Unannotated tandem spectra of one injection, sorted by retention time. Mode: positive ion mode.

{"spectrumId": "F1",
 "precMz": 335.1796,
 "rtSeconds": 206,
 "mz_values": [86.093,97.056,100.045,137.059,137.102,139.025,167.077,167.105,169.073,219.087,222.076,241.090,276.175,306.094,308.213,319.143,333.065,335.180],
 "intensity_values": [2080,2483,2416,3825,2348,2214,2348,1878,2348,3088,2080,1878,2080,2013,2281,1946,3088,9999]}

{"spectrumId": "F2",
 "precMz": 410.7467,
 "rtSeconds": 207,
 "mz_values": [89.061,103.075,133.086,134.087,147.101,176.076,177.116,178.116,191.128,235.098,245.104,283.180,293.147,303.135,393.224,402.233,409.189,409.224],
 "intensity_values": [6054,9999,5576,3198,3945,2722,4218,4013,4218,2856,2788,2993,3401,4082,3198,4013,3332,3130]}

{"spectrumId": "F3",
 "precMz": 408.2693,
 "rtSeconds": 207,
 "mz_values": [89.059,102.069,103.078,133.087,137.062,147.100,151.075,201.023,222.152,230.160,251.133,311.121,363.190,388.699,389.204,391.263,400.256,400.754],
 "intensity_values": [7236,5393,9999,8027,5658,8818,4341,4867,5393,4341,5658,4738,4473,5132,5923,6710,4738,4738]}

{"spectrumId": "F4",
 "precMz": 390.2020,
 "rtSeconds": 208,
 "mz_values": [95.058,109.066,109.101,133.111,152.021,176.084,176.117,182.090,204.078,223.129,243.114,247.144,265.155,279.121,346.212,347.215,361.125,390.201],
 "intensity_values": [2193,2258,2644,3161,2580,2387,2903,2258,2258,2517,2064,2644,6840,2258,9999,3354,2193,4902]}

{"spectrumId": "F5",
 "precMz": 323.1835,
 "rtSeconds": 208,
 "mz_values": [95.086,99.081,139.086,143.103,144.069,150.065,153.083,165.052,165.096,171.085,193.079,207.053,265.138,271.170,305.151,307.190,312.665,323.182],
 "intensity_values": [2561,3388,2479,2396,3221,2396,2643,2479,2643,2396,2892,2810,3717,2810,4875,3470,2974,9999]}

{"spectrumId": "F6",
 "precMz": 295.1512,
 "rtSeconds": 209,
 "mz_values": [99.044,119.049,123.114,125.059,133.102,174.070,179.109,180.134,183.075,183.118,191.146,223.129,227.118,233.071,258.122,260.174,277.107,295.155],
 "intensity_values": [1239,1504,1416,1372,1194,1726,1460,1372,1504,1416,1194,1416,1372,1460,1770,1637,1327,9999]}

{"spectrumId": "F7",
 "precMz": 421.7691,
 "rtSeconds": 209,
 "mz_values": [89.060,103.076,104.080,117.092,131.071,133.087,147.102,148.106,162.108,173.098,177.112,191.128,199.125,221.139,243.149,265.167,327.201,421.772],
 "intensity_values": [4960,9999,1077,614,732,6855,2944,740,614,984,4189,1481,1329,1833,850,1085,1135,648]}

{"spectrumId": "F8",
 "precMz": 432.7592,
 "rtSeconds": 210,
 "mz_values": [89.060,103.076,133.086,134.094,147.103,155.111,177.113,191.128,225.106,231.123,232.131,247.126,283.173,417.178,417.217,421.772,424.249,425.243],
 "intensity_values": [5092,7992,9999,1859,3493,1599,6581,2230,2044,2379,2379,1896,1747,3977,2119,2566,3344,1933]}

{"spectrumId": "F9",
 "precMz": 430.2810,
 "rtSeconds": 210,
 "mz_values": [89.061,95.085,103.077,127.114,133.086,147.103,177.111,191.124,191.190,196.087,217.087,242.164,307.169,327.210,413.222,414.216,421.759,424.253],
 "intensity_values": [6513,2954,9999,2878,8334,6137,3105,3635,3257,2802,2802,3332,3105,3257,3408,2954,4016,4697]}

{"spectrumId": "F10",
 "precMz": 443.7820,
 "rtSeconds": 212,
 "mz_values": [89.059,103.075,117.092,133.086,147.101,148.109,175.098,177.112,191.129,210.115,221.138,235.156,239.145,245.135,283.170,297.188,341.213,353.213],
 "intensity_values": [5214,7153,944,9999,3928,669,961,2993,935,995,2179,626,1072,832,660,772,806,635]}

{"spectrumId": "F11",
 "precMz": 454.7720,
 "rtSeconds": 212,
 "mz_values": [89.059,103.075,133.085,147.102,173.095,177.113,178.113,195.113,243.124,253.174,291.122,363.175,437.229,446.259,446.764,447.265,452.196,452.290],
 "intensity_values": [3674,9999,8446,2402,2438,7631,2049,2402,1979,1837,2014,2014,2226,3003,2861,1943,2049,2049]}

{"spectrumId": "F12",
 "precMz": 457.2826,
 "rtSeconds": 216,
 "mz_values": [89.061,89.083,102.067,103.076,125.097,133.087,147.102,175.094,177.113,181.127,199.128,223.094,267.172,269.164,271.154,280.111,284.152,441.239],
 "intensity_values": [2866,2134,2267,9999,2199,3867,3401,2267,6201,2333,2467,2267,2666,2534,2267,2333,2267,3466]}

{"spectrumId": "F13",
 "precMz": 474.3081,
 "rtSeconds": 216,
 "mz_values": [89.060,103.076,133.085,147.098,147.116,148.106,155.107,165.091,177.113,181.044,217.135,219.077,221.141,233.071,233.161,261.097,314.178,320.182],
 "intensity_values": [7001,9999,3286,5000,3571,2571,2856,2856,5712,2715,2715,3427,5497,2929,3142,2644,3071,2929]}

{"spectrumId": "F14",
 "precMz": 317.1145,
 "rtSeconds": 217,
 "mz_values": [97.029,98.973,107.048,107.081,117.022,133.053,139.105,177.005,185.040,201.015,223.064,231.118,237.032,249.150,267.015,274.077,299.185,317.114],
 "intensity_values": [3283,2986,4477,2685,2536,2387,2837,4179,2462,2462,2536,2462,2685,3508,2685,2387,2910,9999]}

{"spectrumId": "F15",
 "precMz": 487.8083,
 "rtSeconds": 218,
 "mz_values": [89.061,103.076,133.086,147.103,155.101,175.095,177.116,210.114,221.139,239.145,277.149,283.133,300.162,327.201,385.263,401.193,453.137,469.239],
 "intensity_values": [5488,7114,9999,9721,1767,1767,3442,2186,2232,1953,1675,1675,1814,2325,2140,1721,2047,2093]}

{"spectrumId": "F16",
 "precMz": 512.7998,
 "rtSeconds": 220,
 "mz_values": [89.060,90.064,103.076,104.077,107.072,133.086,147.102,148.108,151.082,177.113,188.105,191.128,217.123,221.139,239.143,249.108,250.113,261.149],
 "intensity_values": [9599,1753,8734,1810,1551,9999,6952,2356,1753,4052,1810,2040,1638,1810,2413,1695,1695,2729]}

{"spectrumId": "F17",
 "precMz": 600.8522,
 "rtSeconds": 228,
 "mz_values": [89.060,91.071,91.883,99.077,103.076,133.085,137.062,147.007,155.091,177.115,261.161,276.166,350.670,450.145,455.178,574.681,584.341,599.283],
 "intensity_values": [3193,2430,2639,3264,9999,7914,2568,2778,2568,4931,2361,2568,2639,2986,2707,2430,2986,2639]}

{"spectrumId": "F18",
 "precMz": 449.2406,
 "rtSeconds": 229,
 "mz_values": [139.077,183.103,189.112,193.129,196.082,218.101,227.127,242.115,245.136,295.156,349.216,351.167,426.251,427.895,428.227,429.215,430.226,447.237],
 "intensity_values": [4285,4415,7528,4933,4285,5193,9999,4544,7528,4285,4415,4415,5063,4804,4415,4804,5193,7787]}

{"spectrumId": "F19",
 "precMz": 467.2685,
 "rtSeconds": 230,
 "mz_values": [136.092,139.051,139.118,157.126,171.070,173.102,222.113,228.113,249.106,263.150,277.059,385.177,431.227,449.895,450.252,465.196,465.245,467.273],
 "intensity_values": [2187,9125,2563,2312,2187,2312,2688,2500,2250,2749,2438,2312,3750,3813,2876,3501,8373,9999]}

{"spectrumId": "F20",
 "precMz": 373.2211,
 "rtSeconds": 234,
 "mz_values": [111.114,125.097,155.106,165.134,189.118,191.127,194.084,228.200,245.080,255.190,262.111,306.219,311.128,337.241,356.207,356.267,371.207,373.222],
 "intensity_values": [2193,2129,2064,2064,2129,2064,2064,2064,2064,2451,2387,2644,2064,2323,2064,1999,2387,9999]}

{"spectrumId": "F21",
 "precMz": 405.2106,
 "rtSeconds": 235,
 "mz_values": [143.072,168.054,184.059,189.116,199.097,209.082,213.111,217.143,225.067,227.128,243.119,245.138,246.143,257.067,373.215,386.219,387.199,389.190],
 "intensity_values": [4777,3274,3186,3008,4160,3361,3540,5663,3186,9823,3982,5751,5751,2920,4160,7167,9999,4336]}

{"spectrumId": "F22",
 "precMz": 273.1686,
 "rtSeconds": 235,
 "mz_values": [119.088,121.102,139.119,141.092,153.019,163.113,171.137,175.184,193.159,194.084,217.146,226.211,227.219,256.197,256.241,256.834,257.246,273.169],
 "intensity_values": [2927,2114,2276,2276,3332,2439,2195,2846,2276,2439,3820,5854,2439,3088,3008,2357,2519,9999]}

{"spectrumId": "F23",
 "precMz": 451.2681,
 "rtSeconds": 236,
 "mz_values": [107.085,139.046,163.070,165.065,191.118,195.115,202.086,227.120,239.106,251.160,284.164,307.154,337.149,359.246,431.302,433.262,449.251,451.268],
 "intensity_values": [1850,1410,1763,1586,2070,1763,1454,2114,1542,1629,1763,1673,1454,1454,2026,1938,5551,9999]}

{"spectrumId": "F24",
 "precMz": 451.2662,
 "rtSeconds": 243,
 "mz_values": [91.054,97.101,129.093,141.066,183.102,209.081,265.119,280.204,282.114,335.186,393.232,413.248,431.264,433.258,449.194,449.210,449.251,451.268],
 "intensity_values": [1747,1205,1144,1295,1385,2409,1716,1144,1265,2529,2469,1777,1385,1445,1205,1205,3432,9999]}

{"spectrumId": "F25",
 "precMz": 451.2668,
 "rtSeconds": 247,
 "mz_values": [121.039,121.065,169.119,175.102,179.069,186.144,195.098,251.127,301.101,307.189,309.167,311.146,335.182,414.218,449.214,449.254,449.302,451.265],
 "intensity_values": [1340,1340,1377,1485,1377,1377,1377,1811,1957,1305,2463,1811,2644,1377,1449,4238,2680,9999]}

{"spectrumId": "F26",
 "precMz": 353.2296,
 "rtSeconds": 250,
 "mz_values": [97.070,115.112,140.152,183.100,187.118,223.114,257.054,279.204,290.138,293.141,299.062,311.216,317.161,335.247,337.208,351.214,351.293,353.230],
 "intensity_values": [920,981,1104,981,1166,920,920,920,981,1074,1104,981,951,859,889,2392,951,9999]}

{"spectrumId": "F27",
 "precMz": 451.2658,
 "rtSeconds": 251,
 "mz_values": [104.097,163.075,179.106,181.065,188.067,189.127,197.139,218.148,277.165,321.142,343.195,385.200,407.218,413.185,433.260,440.675,449.251,451.267],
 "intensity_values": [1452,1701,2531,1660,1369,1411,1452,1369,1369,1369,1411,1369,1411,1618,1535,1618,6430,9999]}

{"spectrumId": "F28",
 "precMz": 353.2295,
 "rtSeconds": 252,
 "mz_values": [95.084,105.079,109.069,125.095,139.116,144.112,152.073,193.123,201.116,203.146,231.130,249.111,291.156,307.189,319.192,332.144,351.215,353.229],
 "intensity_values": [1949,1824,2264,1949,2390,2138,1636,1572,2264,2013,1572,1572,1761,1887,1636,1949,2766,9999]}

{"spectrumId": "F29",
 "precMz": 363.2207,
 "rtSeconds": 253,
 "mz_values": [99.083,111.120,113.101,119.086,139.079,147.121,167.070,167.164,168.072,175.123,271.173,272.174,279.021,288.136,333.140,345.211,346.209,363.218],
 "intensity_values": [1100,904,953,1149,904,904,3764,856,1345,1198,8534,1516,856,1002,978,9999,3154,2250]}

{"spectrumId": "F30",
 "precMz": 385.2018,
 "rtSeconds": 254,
 "mz_values": [99.044,111.088,123.089,125.095,161.057,223.129,232.124,263.119,277.221,293.209,321.209,351.158,351.215,351.238,355.174,369.272,383.235,385.202],
 "intensity_values": [2400,1943,1886,3886,1999,1886,2171,2171,1886,1943,2856,2057,3029,2571,2629,2114,2856,9999]}

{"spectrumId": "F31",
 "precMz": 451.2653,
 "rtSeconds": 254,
 "mz_values": [95.079,139.112,169.128,183.056,184.103,209.162,211.160,227.127,237.105,241.158,263.072,267.162,293.226,328.218,341.151,413.232,449.253,451.265],
 "intensity_values": [2322,1846,2678,2024,1964,2440,1846,1964,2262,2084,2142,2142,1964,2142,2084,1904,9999,7319]}

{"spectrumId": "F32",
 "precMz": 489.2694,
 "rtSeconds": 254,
 "mz_values": [105.070,135.110,167.077,188.108,189.117,225.079,240.105,247.136,251.105,289.209,309.180,312.197,418.234,453.115,453.260,470.239,470.272,472.279],
 "intensity_values": [6595,6799,9597,9999,6799,6396,6997,6197,6197,6396,7196,6197,6197,7996,6396,7996,7196,8399]}

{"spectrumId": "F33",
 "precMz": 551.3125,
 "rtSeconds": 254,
 "mz_values": [127.076,165.094,166.067,179.101,184.082,203.092,225.073,251.110,263.166,275.156,312.130,317.167,335.146,427.230,435.244,444.256,533.338,549.302],
 "intensity_values": [2857,3695,3695,2857,3191,3275,4115,4453,2940,2940,3024,3528,3024,2940,3275,2940,2940,9999]}

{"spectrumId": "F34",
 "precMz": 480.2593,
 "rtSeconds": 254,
 "mz_values": [109.101,123.131,137.064,153.061,186.135,187.118,205.111,217.142,245.106,255.167,260.154,373.186,406.270,460.290,461.290,475.105,478.242,478.291],
 "intensity_values": [6347,6923,7309,7309,6537,6728,6537,9423,6347,6347,9999,7885,6347,7690,9999,6728,9228,8271]}

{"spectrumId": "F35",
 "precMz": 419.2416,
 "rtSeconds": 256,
 "mz_values": [138.062,141.090,181.056,199.102,217.102,229.140,291.200,293.107,317.171,339.109,343.111,363.141,371.189,383.149,383.214,385.775,417.196,419.244],
 "intensity_values": [2719,2719,2807,2807,3071,4912,2719,2983,2807,2807,3508,3508,3596,2807,2895,2807,2719,9999]}

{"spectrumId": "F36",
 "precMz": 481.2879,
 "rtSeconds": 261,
 "mz_values": [81.062,123.065,141.057,165.052,195.082,211.134,255.158,265.076,277.179,325.248,385.236,403.230,407.255,415.239,451.171,459.194,479.262,481.292],
 "intensity_values": [1658,1859,1759,1557,2110,1959,1709,1608,1709,1959,1709,1759,1658,2060,1608,1608,6430,9999]}

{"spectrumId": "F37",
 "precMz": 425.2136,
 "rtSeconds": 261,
 "mz_values": [87.044,87.081,99.046,107.089,125.094,137.097,140.063,152.090,213.127,264.188,267.171,317.175,339.175,365.211,373.221,378.271,423.234,425.219],
 "intensity_values": [2387,2536,2239,2164,2387,2761,2837,2536,2536,2387,2387,2387,2536,2685,2685,2612,3432,9999]}

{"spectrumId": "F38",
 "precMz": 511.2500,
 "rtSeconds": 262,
 "mz_values": [113.058,137.057,143.117,145.101,205.121,210.134,213.121,218.136,267.121,268.126,275.203,323.141,324.162,357.185,501.731,508.302,509.270,511.250],
 "intensity_values": [895,868,842,868,868,842,1079,868,2868,1263,921,1842,895,868,947,1263,2368,9999]}

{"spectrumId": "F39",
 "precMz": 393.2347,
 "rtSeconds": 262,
 "mz_values": [97.062,109.101,119.036,139.049,141.094,173.097,179.099,183.100,189.115,228.137,233.118,277.116,279.201,301.181,303.192,391.113,391.205,393.238],
 "intensity_values": [2678,2590,3393,5805,3125,2856,2678,3125,2768,3393,3125,2590,2590,2590,3215,2678,3571,9999]}

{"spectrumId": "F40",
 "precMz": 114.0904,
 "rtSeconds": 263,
 "mz_values": [114.066,114.092],
 "intensity_values": [1235,9999]}

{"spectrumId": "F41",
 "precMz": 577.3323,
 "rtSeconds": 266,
 "mz_values": [97.068,131.083,155.106,165.088,177.063,179.106,189.161,227.112,243.101,295.156,323.136,345.161,401.216,411.194,491.306,495.354,575.318,577.330],
 "intensity_values": [2768,3615,2693,3308,3308,2768,2614,3537,2846,3076,2922,2768,2846,2693,2846,2768,4768,9999]}

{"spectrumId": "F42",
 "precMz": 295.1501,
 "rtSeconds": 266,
 "mz_values": [123.050,125.100,135.118,139.077,155.106,161.138,167.144,177.129,193.165,195.168,235.080,236.150,243.067,243.179,246.135,259.156,285.183,295.153],
 "intensity_values": [1575,1277,1446,1191,1404,1191,1532,1191,1575,1191,1277,1277,1362,1830,1234,1532,1277,9999]}

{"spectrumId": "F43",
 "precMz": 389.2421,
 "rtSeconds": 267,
 "mz_values": [83.052,111.045,115.050,143.108,157.105,171.107,190.110,199.130,200.112,229.104,229.149,249.175,251.093,269.138,295.207,357.125,387.219,389.242],
 "intensity_values": [2453,2086,2086,1841,2822,2086,1963,2147,1902,2025,2208,1902,2944,2453,2883,2086,5580,9999]}

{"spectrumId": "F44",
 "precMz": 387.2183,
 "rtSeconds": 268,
 "mz_values": [95.048,107.087,142.080,143.105,179.105,186.114,189.113,205.094,211.134,229.135,239.171,246.145,278.237,323.221,331.129,351.223,372.188,387.219],
 "intensity_values": [911,759,781,1084,1214,694,694,825,1323,694,954,716,716,954,694,673,1193,9999]}

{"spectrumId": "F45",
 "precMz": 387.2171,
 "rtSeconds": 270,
 "mz_values": [117.056,149.120,197.106,201.116,221.086,243.101,253.126,291.129,295.217,298.202,301.125,315.659,319.680,344.233,370.211,371.242,385.213,387.219],
 "intensity_values": [3493,4216,3735,3855,3735,3493,3493,3613,3613,4096,3977,4938,3613,3613,4458,4338,4819,9999]}

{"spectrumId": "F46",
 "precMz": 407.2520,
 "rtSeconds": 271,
 "mz_values": [88.044,111.043,139.013,139.051,151.114,163.118,165.092,167.113,168.108,173.131,180.118,190.129,283.215,309.010,314.245,373.254,405.227,407.252],
 "intensity_values": [972,1055,944,2110,917,917,1055,1583,1139,944,1222,944,1139,944,944,1222,1194,9999]}

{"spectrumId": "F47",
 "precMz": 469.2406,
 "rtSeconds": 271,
 "mz_values": [84.053,93.074,107.045,107.089,145.123,197.126,201.130,211.100,217.105,225.111,227.118,251.172,301.075,397.733,446.164,467.176,467.263,469.239],
 "intensity_values": [1326,1299,994,1160,1271,967,1215,1022,967,1575,967,967,1105,1243,1271,967,1463,9999]}

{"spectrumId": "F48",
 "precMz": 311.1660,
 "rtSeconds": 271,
 "mz_values": [95.082,141.127,149.137,157.109,167.105,179.101,196.087,198.998,202.096,267.200,270.126,275.126,276.206,293.210,294.226,295.197,295.232,311.165],
 "intensity_values": [2147,2551,2214,2214,2483,2820,2954,2551,2885,2147,4362,2685,2348,3088,2214,2080,2080,9999]}

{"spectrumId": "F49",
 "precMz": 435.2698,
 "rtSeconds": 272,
 "mz_values": [187.047,203.138,214.037,220.099,229.091,230.135,234.155,241.149,243.129,253.167,269.095,301.181,399.243,399.288,417.208,433.259,433.312,435.272],
 "intensity_values": [1139,861,861,1000,861,833,972,833,833,806,972,806,917,1139,1861,1361,889,9999]}

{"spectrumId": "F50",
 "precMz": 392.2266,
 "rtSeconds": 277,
 "mz_values": [83.064,113.013,113.060,113.111,114.063,115.066,173.134,202.120,231.091,237.115,289.165,291.157,295.236,375.195,377.226,379.205,390.184,392.229],
 "intensity_values": [405,405,9999,468,2088,633,392,367,405,481,354,468,354,367,380,456,405,2822]}

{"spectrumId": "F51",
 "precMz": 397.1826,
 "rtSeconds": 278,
 "mz_values": [146.048,159.085,166.093,167.052,191.155,249.138,270.182,272.221,286.149,291.082,291.123,303.140,308.819,331.184,361.247,377.222,380.261,397.184],
 "intensity_values": [792,839,648,600,743,767,623,1007,743,623,623,671,648,671,648,648,648,9999]}

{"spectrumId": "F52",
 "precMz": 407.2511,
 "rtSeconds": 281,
 "mz_values": [95.087,121.040,122.040,136.117,139.050,183.132,213.022,213.127,251.141,291.139,292.153,308.993,328.088,345.061,375.094,391.249,405.196,407.254],
 "intensity_values": [660,804,660,721,1567,721,784,619,639,804,639,660,680,619,660,907,639,9999]}

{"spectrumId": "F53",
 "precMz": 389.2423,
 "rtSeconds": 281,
 "mz_values": [92.060,97.066,99.042,105.077,123.154,135.125,139.052,156.075,184.068,187.082,213.159,244.843,253.054,265.225,279.138,371.231,373.268,389.245],
 "intensity_values": [1028,944,917,917,944,1000,1361,944,833,972,1139,1000,889,1111,1166,1111,944,9999]}

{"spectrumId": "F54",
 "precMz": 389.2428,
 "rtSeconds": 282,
 "mz_values": [111.055,119.090,121.041,139.049,149.023,153.125,167.110,177.063,189.114,203.010,227.181,230.153,240.133,240.970,261.112,313.106,344.229,389.242],
 "intensity_values": [1260,1260,1221,3549,1412,1183,1260,1221,1640,1297,1183,1221,1412,1297,1412,1412,1412,9999]}

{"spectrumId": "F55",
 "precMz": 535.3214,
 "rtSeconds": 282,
 "mz_values": [123.025,161.067,163.121,165.052,184.072,185.075,245.133,277.178,289.144,319.100,374.222,376.182,477.282,490.265,518.311,533.303,533.344,535.321],
 "intensity_values": [2956,2956,3564,2868,7045,3044,3303,2956,2868,3044,2956,3130,4260,3391,6171,5390,3564,9999]}

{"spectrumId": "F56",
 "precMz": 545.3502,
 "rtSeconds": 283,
 "mz_values": [107.095,127.112,178.087,189.119,190.113,221.161,229.112,231.170,266.144,269.170,273.214,307.158,330.205,453.246,491.774,506.523,543.236,543.333],
 "intensity_values": [4800,4933,5469,4667,5336,4667,4535,4269,4667,5203,4933,7470,6536,6935,4535,4535,4535,9999]}

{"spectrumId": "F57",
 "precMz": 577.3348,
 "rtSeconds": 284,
 "mz_values": [113.100,114.100,125.097,187.072,230.153,258.020,260.077,337.162,361.200,389.229,393.227,400.180,463.275,543.349,545.300,557.337,575.317,577.337],
 "intensity_values": [3125,2639,2778,3125,2568,3056,2639,2568,2430,3681,3264,2639,2500,2846,3056,4028,9999,9306]}

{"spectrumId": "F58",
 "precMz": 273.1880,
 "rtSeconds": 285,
 "mz_values": [93.066,95.085,96.954,97.102,111.078,117.055,133.102,134.096,152.988,197.084,225.100,245.191,255.165,256.152,257.224,258.779,263.083,273.187],
 "intensity_values": [1016,984,698,1396,1016,920,762,698,762,730,984,1016,825,1111,825,730,1174,9999]}

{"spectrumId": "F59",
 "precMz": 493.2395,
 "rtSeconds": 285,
 "mz_values": [111.082,123.116,143.110,153.099,163.093,249.191,262.163,289.152,293.199,313.182,360.255,367.141,394.215,399.758,455.257,473.363,491.230,493.243],
 "intensity_values": [994,994,1898,1626,1084,1084,1265,994,994,994,1024,1114,1054,994,1205,1144,1205,9999]}

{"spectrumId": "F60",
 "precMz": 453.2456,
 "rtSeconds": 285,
 "mz_values": [93.062,99.044,135.106,139.052,197.115,227.130,239.126,243.071,273.089,277.149,285.096,370.376,415.251,451.233,451.264,451.308,451.422,453.248],
 "intensity_values": [3559,3982,2541,2966,2541,2712,2457,2541,2712,2627,2881,2966,4406,5336,3474,3220,2541,9999]}

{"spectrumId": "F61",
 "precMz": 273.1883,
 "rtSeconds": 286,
 "mz_values": [87.029,95.079,117.039,117.061,123.114,135.118,136.122,151.072,194.162,211.134,224.992,236.171,238.186,245.192,249.096,254.144,261.093,273.189],
 "intensity_values": [2561,1920,2240,2240,1999,3120,2480,2080,2080,2320,2240,1999,1760,2639,1839,2159,3440,9999]}

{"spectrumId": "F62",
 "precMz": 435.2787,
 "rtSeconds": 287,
 "mz_values": [119.086,121.046,127.114,143.100,157.084,189.128,201.119,229.134,245.115,255.136,257.173,259.157,279.235,357.302,417.274,418.272,433.254,435.284],
 "intensity_values": [2905,3076,2820,2820,2905,3076,2649,2905,2820,3161,2905,2905,2649,2905,2820,3418,6410,9999]}

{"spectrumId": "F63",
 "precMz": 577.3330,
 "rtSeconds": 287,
 "mz_values": [99.036,151.072,176.092,208.087,220.076,227.129,264.205,274.279,277.175,291.194,306.683,329.225,375.202,463.275,517.333,522.346,575.315,577.336],
 "intensity_values": [2868,2636,2636,2636,2946,5273,3642,3100,3410,4960,2636,2636,4262,2946,2868,3798,6201,9999]}

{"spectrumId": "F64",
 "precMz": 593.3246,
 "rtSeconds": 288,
 "mz_values": [85.027,91.054,95.089,164.117,189.106,227.134,245.135,250.170,275.163,291.160,339.671,377.191,439.258,536.261,561.337,590.258,591.327,593.329],
 "intensity_values": [2895,4736,2983,2983,3156,4211,5878,2895,3071,3332,3332,4560,3244,3244,3071,3508,5351,9999]}

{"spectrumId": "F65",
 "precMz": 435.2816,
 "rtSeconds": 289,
 "mz_values": [107.068,125.060,137.097,139.050,165.173,191.108,249.153,258.220,269.047,310.672,345.084,403.102,403.262,415.685,419.250,433.150,433.258,435.287],
 "intensity_values": [1466,1379,1509,5000,1337,1509,1638,1337,1422,1509,1337,2370,1897,1638,1810,1551,5087,9999]}

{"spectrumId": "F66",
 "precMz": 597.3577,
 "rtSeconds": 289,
 "mz_values": [95.087,96.046,99.044,123.081,133.072,163.149,184.077,197.104,217.108,227.130,228.056,230.148,335.220,387.193,564.823,594.335,595.340,597.357],
 "intensity_values": [2015,1225,1305,2055,1542,1344,1581,1581,1225,1621,1225,1937,1621,1265,1462,1542,4072,9999]}

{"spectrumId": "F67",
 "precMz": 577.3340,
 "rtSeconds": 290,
 "mz_values": [83.052,125.096,139.075,151.107,185.121,245.140,263.121,267.159,290.153,291.158,337.187,360.237,361.191,459.271,542.333,543.315,575.336,577.337],
 "intensity_values": [2761,3134,2462,3059,2685,3208,3955,3208,2685,2837,2685,2837,3955,2910,2837,3359,2536,9999]}

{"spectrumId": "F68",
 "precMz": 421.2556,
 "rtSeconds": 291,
 "mz_values": [121.100,140.046,147.135,205.154,217.148,235.089,239.137,241.161,261.100,263.144,330.104,337.245,357.219,414.233,419.178,419.249,419.743,421.258],
 "intensity_values": [1531,1582,1582,1582,2142,1582,1582,2092,1582,1582,1734,1632,1786,1632,1837,3928,1683,9999]}

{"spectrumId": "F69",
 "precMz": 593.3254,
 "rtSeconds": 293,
 "mz_values": [135.117,147.118,157.086,227.129,245.140,246.143,247.919,310.205,381.212,399.239,401.220,417.189,439.266,468.293,555.347,591.323,591.357,593.332],
 "intensity_values": [3283,2700,3066,5693,2993,4087,2993,2773,2846,3650,3283,3283,3139,3213,3066,2920,3357,9999]}

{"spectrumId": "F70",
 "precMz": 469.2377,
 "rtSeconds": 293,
 "mz_values": [109.066,149.089,173.102,173.147,211.097,211.133,223.135,243.107,267.125,267.159,277.139,335.182,345.161,425.216,425.310,466.292,467.254,469.240],
 "intensity_values": [1188,1122,1122,1188,1188,1188,1188,1122,1485,1122,1122,1188,1319,1155,1122,1980,2376,9999]}

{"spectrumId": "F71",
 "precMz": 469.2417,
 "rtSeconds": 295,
 "mz_values": [105.070,137.144,154.105,156.092,175.112,179.106,204.104,211.097,225.111,239.122,244.093,264.127,364.181,401.695,435.272,467.256,467.309,469.240],
 "intensity_values": [1835,1605,1560,1697,1743,1605,1651,1651,1789,2798,1560,1560,1605,1651,2018,4770,1651,9999]}

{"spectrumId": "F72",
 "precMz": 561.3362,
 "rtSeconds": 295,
 "mz_values": [165.062,172.129,229.147,230.261,231.121,277.134,296.224,299.110,365.254,375.209,401.247,421.213,441.237,444.651,476.256,559.320,559.391,561.341],
 "intensity_values": [2375,2044,2154,1933,3757,3315,2209,2099,2265,1933,3093,2044,1988,2044,2265,4585,1933,9999]}

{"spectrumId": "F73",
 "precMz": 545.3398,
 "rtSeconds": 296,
 "mz_values": [119.083,127.074,137.067,165.073,183.099,191.141,193.123,217.146,241.124,279.146,309.196,400.204,429.255,504.331,525.272,529.295,543.343,545.343],
 "intensity_values": [2680,2610,2536,2536,3188,2680,3044,2536,2898,3913,4057,2680,2680,2610,2827,3840,2971,9999]}

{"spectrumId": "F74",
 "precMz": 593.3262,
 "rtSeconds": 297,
 "mz_values": [133.065,151.116,165.089,177.100,205.118,226.129,227.123,237.167,347.173,360.210,361.197,431.079,465.299,572.301,573.391,591.316,591.360,593.335],
 "intensity_values": [2910,3181,3091,3454,3181,3091,4182,2910,4091,3091,3274,3274,3091,3181,3728,3545,4362,9999]}

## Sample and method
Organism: Homo sapiens
Mass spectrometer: maXis
Run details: clinical group: healthy; method: reverse phase C18, positive ESI, Maxis Impact II; material: skin swab, upper back; time: Week 9
Study: Lululemon clothes study
